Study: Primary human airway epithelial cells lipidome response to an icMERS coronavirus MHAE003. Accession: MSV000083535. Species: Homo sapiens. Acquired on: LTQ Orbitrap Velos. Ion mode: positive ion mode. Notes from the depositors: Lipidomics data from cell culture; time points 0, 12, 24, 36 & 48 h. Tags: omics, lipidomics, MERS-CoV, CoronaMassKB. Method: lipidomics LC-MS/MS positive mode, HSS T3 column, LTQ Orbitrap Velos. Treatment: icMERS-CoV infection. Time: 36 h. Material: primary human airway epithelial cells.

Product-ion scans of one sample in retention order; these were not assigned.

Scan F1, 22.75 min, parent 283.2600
95.1059	5
125.1453	5
135.1319	4
137.1335	6
149.1496	5
155.0505	5
163.1795	5
165.1754	5
225.2488	4
227.2310	5
265.3099	100
266.2205	5

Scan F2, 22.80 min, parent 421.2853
155.0102	10
164.1068	17
200.1066	8
201.1145	7
202.1223	23
220.1693	49
258.1849	100
266.2839	100
267.2874	38
404.2583	13
421.2853	34

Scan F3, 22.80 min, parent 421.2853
155.0352	28
164.1744	5
202.1842	10
220.2180	60
258.2649	100
267.3319	42
365.3207	5
376.3656	11
403.4579	36
404.3886	18

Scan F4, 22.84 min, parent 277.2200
109.1241	5
135.1241	36
151.1609	23
163.1991	20
165.2039	32
175.1711	100
176.0219	7
179.2312	6
189.1703	10
203.2146	46
219.2756	5

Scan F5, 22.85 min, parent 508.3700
104.0905	54
184.1852	10
240.2829	5
241.2388	9
366.7436	5
395.3953	15
396.4048	100
406.3706	48
407.3707	5
421.4982	22
431.4924	5
434.7145	4
435.4653	7
448.4988	7
449.4769	8
450.5392	9
451.5353	5
452.3773	10
463.5054	14
473.5336	6
476.5284	10
489.7871	11
490.5464	79
491.4648	62

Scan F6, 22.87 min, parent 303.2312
135.0954	33
149.1508	49
177.1455	54
187.2069	11
189.2126	11
191.2281	41
201.2018	100
201.9894	12
205.2045	40
215.2646	11
218.2209	4
219.2462	27
229.2839	28
233.2172	23
243.2918	8
246.7420	18
248.1183	6
257.2853	12
259.2292	6
261.3300	8
286.2993	11

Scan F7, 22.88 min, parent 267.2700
71.1029	15
123.1284	100
123.9228	8
137.1713	27
138.1559	10
139.1299	12
141.1666	29
155.2047	29
166.8951	12
169.2176	31
179.1802	42
193.2460	50
194.1605	15
203.2400	10
213.2588	7
224.2119	31
250.2438	40
250.9869	12

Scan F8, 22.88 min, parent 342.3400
123.1162	36
125.0871	18
135.1424	68
136.1178	60
193.2103	33
215.2574	10
219.2690	13
229.2919	14
281.2399	22
282.3073	64
287.0293	20
296.3151	57
297.3260	37
307.3792	100
311.3583	14
312.3657	31

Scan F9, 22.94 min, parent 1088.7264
309.3737	47
1071.3615	13
1071.9956	100
1072.6302	5

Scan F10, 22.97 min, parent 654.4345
285.2293	25
309.2997	7
341.3140	100
541.4539	8
542.5621	5
553.4650	43
591.6846	7
594.6421	7
595.6558	4
596.7111	5
598.4662	9
608.7530	7
609.5554	50
622.5801	5
636.6138	16
637.6219	7

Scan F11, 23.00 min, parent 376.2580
208.2288	4
293.2510	20
320.2861	30
341.3782	5
348.4236	6
357.4188	12
358.3979	100
359.4220	15

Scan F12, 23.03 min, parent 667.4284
476.4594	18
517.5249	43
537.8015	8
538.4417	8
547.1184	37
554.6589	15
555.6350	20
563.6764	11
569.6066	9
579.6683	13
591.6726	8
593.5765	12
604.6952	8
607.7432	18
609.6149	50
611.6365	13
618.2303	18
622.7007	20
631.6135	11
632.6825	12
635.7462	10
637.4138	7
648.7613	13
649.7178	100
650.6483	27
651.7144	9
658.2498	8
659.2347	33

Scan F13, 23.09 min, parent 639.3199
369.2938	11
583.4426	26
611.5322	100
612.2181	4
621.5310	5

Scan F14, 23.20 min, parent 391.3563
95.1122	7
97.0859	10
109.1348	15
119.1613	4
123.1192	14
125.1376	6
137.1418	9
149.1080	33
151.1577	17
163.1572	4
167.1298	6
179.2309	4
191.2116	17
193.2175	5
261.2884	5
269.2645	7
279.2089	17
307.2527	6
335.2986	7
355.4038	8
373.4250	100
374.3875	6

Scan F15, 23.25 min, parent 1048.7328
1031.1222	8
1032.0308	100

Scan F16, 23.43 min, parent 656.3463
390.4611	5
486.5515	7
502.5981	8
503.6738	5
543.6670	24
544.5997	22
557.6304	4
579.7504	8
580.6918	21
593.6565	5
595.5815	9
596.6521	7
597.6931	5
598.7515	17
599.7747	5
600.4659	4
610.5822	21
611.6200	100
621.6536	5
638.6586	33
639.5854	65

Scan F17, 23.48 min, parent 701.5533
391.2433	9
415.9936	7
515.5814	7
531.9655	7
561.6277	6
588.7161	19
589.5977	42
615.6967	11
616.6369	7
625.6444	15
627.6127	9
628.6563	6
638.6990	16
640.7272	15
641.6662	36
642.7203	14
643.7125	100
644.5836	8
645.6147	10
656.6251	12
665.7706	27
666.6186	13
669.6645	9
683.6183	69
684.6229	21
685.5185	8
687.9813	9
692.9614	7

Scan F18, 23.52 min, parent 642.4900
445.5165	8
457.5306	4
489.5796	100
526.6570	12
530.5968	29
555.6970	7
556.6575	29
557.6528	48
569.6624	58
570.6646	4
586.6541	14
596.7480	6
612.6913	61
624.7339	26
627.6959	17

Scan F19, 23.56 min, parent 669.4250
102.0913	12
123.1167	6
171.1377	81
172.1407	15
181.0255	12
184.1690	14
199.1689	92
200.1729	20
202.1062	6
301.1562	7
313.1204	9
331.1306	30
369.1822	100
376.2603	9
377.0902	20
387.1932	50
427.2737	5
433.1532	60
463.1592	5
517.8589	9
518.3569	5
527.1968	14
557.2071	6
583.2575	100
613.2690	57
618.4091	5
621.3080	10
639.3197	88

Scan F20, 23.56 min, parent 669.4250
171.2039	8
199.2496	12
369.3682	7
475.5659	22
518.1404	20
557.6026	4
583.4769	12
609.4806	8
610.6444	6
611.6824	9
613.4451	100
618.5007	6
639.5172	92
651.6769	14
652.6536	5

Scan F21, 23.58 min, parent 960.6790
441.4371	7
943.2644	14
943.9557	100

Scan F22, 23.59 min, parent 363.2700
99.0822	5
123.1310	8
149.1476	9
151.1686	6
195.1906	7
205.2464	6
209.2056	80
225.2271	4
235.2606	6
241.3000	6
247.0969	14
261.2775	5
265.3113	5
279.3304	7
289.3139	13
291.3138	22
293.3285	4
303.3671	7
307.2815	41
317.3928	11
321.3430	6
345.4075	100
346.3008	9
348.3449	17

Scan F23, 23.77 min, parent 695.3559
184.1265	18
307.3672	12
407.4117	13
408.9910	11
445.7105	14
506.7719	12
564.7901	14
579.7614	13
582.7374	11
593.6599	13
594.7409	20
595.7313	27
597.5635	20
606.9146	22
607.7203	12
611.3770	21
631.7316	30
635.8673	19
636.7255	19
637.5573	52
639.6328	39
649.7499	15
659.7819	27
663.7647	12
676.7545	50
677.5568	100
678.5058	96
687.1878	43

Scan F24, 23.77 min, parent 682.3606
525.1795	16
581.2415	100
637.3040	56

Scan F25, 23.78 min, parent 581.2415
147.1172	26
227.0472	4
239.0472	20
295.1100	6
337.0244	100
338.0279	9
393.0869	84
394.0903	10
413.0560	5
469.1180	40
470.1218	7
525.1809	74
526.1848	15
581.2433	42

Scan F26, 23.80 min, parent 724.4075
405.6556	11
451.4802	10
537.1968	13
547.6519	8
599.8433	10
604.6625	8
611.6779	16
625.8685	47
626.8490	21
637.5746	52
638.5219	12
643.8098	11
647.8788	14
648.6592	13
650.7373	11
661.5989	23
664.6716	16
665.8959	29
666.7164	25
674.7129	9
678.9027	17
688.7765	14
689.7596	32
692.6537	16
705.7708	48
706.7970	100
707.7389	50
715.7472	13

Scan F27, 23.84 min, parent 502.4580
140.1345	6
363.4278	45
389.4576	9
390.4718	100
391.4226	5

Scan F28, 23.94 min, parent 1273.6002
525.3580	12
581.4412	36
637.5135	100

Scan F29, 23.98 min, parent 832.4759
195.2011	57
267.1739	18
355.2213	100
503.3062	13
514.1747	14
521.3237	13
524.0170	14
593.6401	15
644.8477	14
647.8508	40
653.7620	14
659.5194	34
678.8569	12
698.7743	15
719.7361	25
720.8303	82
745.7324	23
747.9784	20
772.6802	30
786.7925	13
787.8807	15
796.8909	30
799.2118	22
800.4579	15
802.8503	13
814.2410	29
815.0243	63
816.0254	71

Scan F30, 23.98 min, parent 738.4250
203.1359	7
292.1660	15
300.0160	8
350.3097	7
363.3987	7
376.1888	9
492.5682	7
531.4724	7
582.2238	9
611.8295	11
629.2805	8
632.7756	6
637.4913	100
638.7455	48
639.4769	62
664.7573	7
670.7836	11
675.6063	7
678.7660	16
682.4595	7
693.7811	10
697.4370	7
708.6504	7
711.9008	6
719.9379	12
720.5842	68
721.8965	23
729.6895	21

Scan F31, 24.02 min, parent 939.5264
302.3706	29
547.6638	30
573.7588	24
620.8571	33
621.6437	34
637.8822	23
638.6234	24
659.7955	38
660.5325	87
661.6528	100
675.5875	25
697.0585	44
778.8121	22
827.0273	29
851.0022	26
851.9147	36
852.9121	40
869.2211	21
878.7728	44
886.2159	24
891.1440	31
895.8623	23
905.8535	28
907.9064	33
908.8627	21
913.9344	21
921.9756	67
922.7434	77

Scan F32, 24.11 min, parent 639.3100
393.0864	4
394.0896	8
395.0915	7
526.1833	13
527.1859	31
582.2460	23
583.2488	100
639.3114	17

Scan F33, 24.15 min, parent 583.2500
337.0235	10
338.0270	7
393.0860	18
394.0894	21
395.0915	4
470.1203	11
525.1801	15
526.1833	100
527.1860	27
583.2488	72

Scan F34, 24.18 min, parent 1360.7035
294.8080	30
488.1066	30
674.3632	43
700.5717	46
723.3900	100
754.6349	39
855.6102	57
868.8062	35
902.0854	64
928.9648	64
943.3251	28
983.0494	30
1011.7394	44
1026.8297	41
1055.8911	31
1121.2308	36
1143.0442	31
1179.2568	61
1205.6194	34
1221.2992	74
1227.8716	49
1285.2413	31
1297.7791	40
1303.6510	71
1315.2305	69
1325.0725	55
1344.0630	93
1349.6682	31

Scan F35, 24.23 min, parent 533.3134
265.3192	5
378.4279	11
391.4789	14
392.4715	34
419.4197	27
420.4610	100
421.4427	33
473.5556	5
477.5636	7
487.5605	6
514.5536	8
515.5900	50
516.6710	6
517.6899	6

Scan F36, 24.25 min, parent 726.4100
252.2823	10
364.4185	19
390.4300	12
535.5784	11
609.2421	15
610.5695	100
611.6216	44
613.7574	15
614.6846	22
627.7473	37
628.6807	20
637.4656	52
638.5950	14
649.5627	16
651.7135	11
663.8489	10
666.7595	43
667.7015	36
668.7516	20
677.6860	15
682.7545	14
690.9615	11
692.6801	10
694.6783	11
699.3617	34
707.7281	44
708.6970	64
709.7012	30

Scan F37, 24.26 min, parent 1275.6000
329.3351	7
469.3349	9
525.5074	23
526.4873	23
541.7457	9
581.5266	13
582.5384	26
583.3990	14
637.5684	31
638.5876	100
639.6238	37
708.2478	17
864.7317	11
920.5121	9
932.9835	7
972.9827	8
1033.3274	8
1048.4232	9
1055.6836	25
1066.5929	7
1158.9379	10
1184.3954	7
1190.3263	15
1214.8882	16
1240.4115	7
1242.6667	8
1258.0123	16
1271.1836	20

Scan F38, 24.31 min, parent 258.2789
110.0176	13
117.1155	9
121.1428	16
128.1698	20
139.1096	34
140.0692	24
141.0306	15
151.0179	8
172.1312	16
185.1700	11
189.2011	22
195.0525	7
199.1086	60
202.1523	52
216.1657	100
236.8426	63
244.2455	30
247.2943	6

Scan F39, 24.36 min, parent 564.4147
480.5208	100
481.1814	8
508.5146	44
546.5922	6

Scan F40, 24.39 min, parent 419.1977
345.2386	21
363.2183	100
401.3419	97

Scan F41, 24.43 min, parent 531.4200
377.4465	11
419.4313	100
420.0511	6
513.5485	5
516.5588	4

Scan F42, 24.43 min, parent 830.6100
133.0859	23
134.0891	5
309.2787	94
310.2819	100
311.2849	48

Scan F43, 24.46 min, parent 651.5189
184.0731	43
185.0767	6
480.3579	11
508.3533	5
564.4152	100

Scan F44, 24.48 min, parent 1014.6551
99.0441	5
103.0390	50
213.1482	5
255.2314	14
309.2786	100

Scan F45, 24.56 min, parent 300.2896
97.1010	17
111.1166	10
114.0912	7
140.1431	38
155.1178	5
156.1741	8
184.2058	10
187.1883	10
254.2841	13
263.7307	9
266.2830	5
270.2785	47
272.2944	95
282.2790	61
282.3141	12
300.2923	100

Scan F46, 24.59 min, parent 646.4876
422.4215	13
475.5681	8
492.5484	6
533.7523	5
534.5521	100
541.6104	8
599.6846	17
631.6318	17

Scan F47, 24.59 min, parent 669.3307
181.0258	16
245.0935	7
283.1091	12
313.1199	31
369.1826	100
557.2062	54
613.2689	99
669.3315	48

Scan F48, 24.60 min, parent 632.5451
254.1722	9
408.2952	100
520.4201	65
632.5455	77

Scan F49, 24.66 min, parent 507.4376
283.3090	26
395.4578	100

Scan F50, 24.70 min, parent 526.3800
184.1691	16
185.1211	7
507.5966	36
508.5927	100
509.5878	11

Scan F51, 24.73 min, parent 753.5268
277.1908	7
348.2072	2
366.2177	7
376.2596	8
426.2746	2
449.2908	4
450.2749	30
467.3015	10
533.3483	1
550.3753	2
551.3583	15
568.3852	3
651.4590	5
652.4421	8
669.4686	5
735.5168	9
753.5262	100
